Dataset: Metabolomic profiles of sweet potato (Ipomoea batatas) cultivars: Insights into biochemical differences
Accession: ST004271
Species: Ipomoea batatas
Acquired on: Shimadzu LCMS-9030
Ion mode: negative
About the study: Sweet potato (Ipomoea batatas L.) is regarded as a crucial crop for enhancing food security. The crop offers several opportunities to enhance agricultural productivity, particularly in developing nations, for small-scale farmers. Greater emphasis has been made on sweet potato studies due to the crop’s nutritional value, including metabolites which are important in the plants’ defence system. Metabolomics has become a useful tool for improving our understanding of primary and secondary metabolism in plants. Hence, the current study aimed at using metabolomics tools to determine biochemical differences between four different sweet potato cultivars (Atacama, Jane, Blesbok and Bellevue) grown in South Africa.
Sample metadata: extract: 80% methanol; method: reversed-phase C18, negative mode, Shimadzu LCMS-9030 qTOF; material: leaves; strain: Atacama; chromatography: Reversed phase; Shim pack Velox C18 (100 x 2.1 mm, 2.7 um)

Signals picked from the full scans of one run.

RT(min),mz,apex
3.91,734.101,2.2e3
3.91,823.166,1.2e3
3.91,913.245,1.2e3
3.91,964.261,1.1e3
3.92,809.178,3.3e3
3.92,627.109,2.8e3
3.92,840.211,2.4e3
3.92,515.036,2.1e3
3.92,815.203,2.0e3
3.92,495.043,1.8e3
3.92,779.186,1.8e3
3.92,735.104,1.2e3
3.92,847.198,1.1e3
3.92,551.097,3.5e3
3.92,553.161,2.6e3
3.92,509.089,2.5e3
3.92,514.614,1.9e3
3.92,515.733,1.7e3
3.92,377.182,1.4e3
3.92,429.145,1.3e3
3.92,987.190,1.3e3
3.92,531.076,1.3e3
3.92,992.165,1.1e3
3.92,863.171,3.0e3
3.92,463.255,2.6e3
3.92,760.617,2.6e3
3.92,357.156,2.4e3
3.92,901.189,2.1e3
3.92,697.170,1.6e3
3.93,339.109,2.8e3
3.93,476.036,1.8e3
3.93,810.183,1.6e3
3.93,509.226,1.4e3
3.93,453.072,2.1e3
3.94,709.175,3.5e3
3.94,433.086,2.0e3
3.94,509.219,1.5e3
3.94,473.204,1.3e3
3.94,978.209,1.3e3
3.94,469.030,1.2e3
3.94,915.168,1.1e3
3.94,859.106,1.0e3
3.94,855.193,2.4e3
3.94,781.202,2.1e3
3.94,605.225,1.2e3
3.94,696.165,3.8e3
3.94,367.013,1.1e3
3.95,530.139,4.0e3
3.95,529.100,2.5e3
3.95,371.136,1.7e3
3.95,433.080,1.3e3
3.95,547.184,1.1e3
3.95,856.187,1.1e3
3.95,469.135,1.1e3
3.95,542.131,3.8e3
3.95,502.552,2.9e3
3.95,767.186,2.1e3
3.95,611.194,1.4e3
3.95,498.141,1.4e3
3.95,513.163,1.2e3
3.95,657.150,1.2e3
3.95,689.123,1.1e3
3.96,353.006,4.3e3
3.96,865.203,3.7e3
3.96,134.002,3.4e3
3.96,543.127,1.9e3
3.96,727.224,1.5e3
3.96,515.833,1.5e3
3.96,468.038,1.3e3
3.96,337.151,1.3e3
3.96,725.210,4.3e3
3.96,967.291,3.4e3
3.96,265.075,3.3e3
3.96,475.219,3.1e3
3.96,453.077,1.8e3
3.96,561.199,1.6e3
3.96,193.502,1.6e3
3.96,871.225,1.1e3
3.96,945.215,1.1e3
3.96,455.157,1.1e3
3.96,721.178,3.8e3
3.96,487.125,3.5e3
3.96,588.249,1.8e3
3.96,797.195,1.8e3
3.96,515.617,1.7e3
3.96,715.131,1.7e3
3.96,193.930,1.6e3
3.96,849.140,1.4e3
3.96,193.879,1.3e3
3.96,193.948,1.2e3
3.96,479.197,1.2e3
3.97,134.007,3.3e3
3.97,193.488,1.6e3
3.97,193.685,1.5e3
3.97,514.993,1.5e3
3.97,193.475,1.4e3
3.97,951.210,1.3e3
3.97,194.028,1.1e3
3.97,275.033,1.1e3
3.97,539.101,2.1e3
